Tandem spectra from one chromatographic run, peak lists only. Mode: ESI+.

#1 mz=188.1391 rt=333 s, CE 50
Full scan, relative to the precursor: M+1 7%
44.5728 100%
57.3051 83%
67.2534 91%
87.9435 88%
104.9546 92%

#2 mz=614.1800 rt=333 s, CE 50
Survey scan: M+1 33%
110.9024 5%
135.9372 5%
155.9861 5%
230.9480 5%
284.7611 5%
480.1200 8%
481.1329 18%
495.1457 54%
496.1534 100%
555.1681 85%
614.1808 94%

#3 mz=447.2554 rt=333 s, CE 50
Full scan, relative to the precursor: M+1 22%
50.5839 92%
67.0579 90%
70.6728 86%
101.5904 100%
190.6225 88%
207.4094 89%
226.1122 92%

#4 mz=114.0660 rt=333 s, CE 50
44.0494 100%
114.0660 86%

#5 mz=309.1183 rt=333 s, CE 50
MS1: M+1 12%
59.0492 41%
83.7997 21%
122.0717 100%
125.5943 27%
304.4588 24%

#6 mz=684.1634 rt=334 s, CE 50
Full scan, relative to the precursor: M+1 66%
72.0628 91%
261.2927 100%
397.2290 96%
509.4370 96%

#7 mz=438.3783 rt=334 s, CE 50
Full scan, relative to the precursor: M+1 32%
89.0598 100%
155.0530 65%
198.7969 61%
206.2572 65%
258.0537 66%
417.3605 70%

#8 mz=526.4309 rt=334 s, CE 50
89.0600 100%
99.0334 59%

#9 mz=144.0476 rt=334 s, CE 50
58.0650 100%
84.0806 81%
102.0547 13%

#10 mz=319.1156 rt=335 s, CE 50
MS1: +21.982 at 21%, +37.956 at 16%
66.3855 100%
86.0963 98%
127.1667 82%
130.4474 84%
140.6204 78%
176.9213 82%

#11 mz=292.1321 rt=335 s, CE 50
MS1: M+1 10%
60.0809 100%
129.8410 30%
157.0431 46%
233.0348 30%
259.8983 26%

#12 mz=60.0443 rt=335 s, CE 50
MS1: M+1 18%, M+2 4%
42.0337 2%
43.0178 34%
60.0443 100%

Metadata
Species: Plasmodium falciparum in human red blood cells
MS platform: Thermo Orbitrap Exploris 240
Material: red blood cells
Health: infected
Dose: 41 µM
Time: 12 h
Strain: PfD7-GFP
Sample: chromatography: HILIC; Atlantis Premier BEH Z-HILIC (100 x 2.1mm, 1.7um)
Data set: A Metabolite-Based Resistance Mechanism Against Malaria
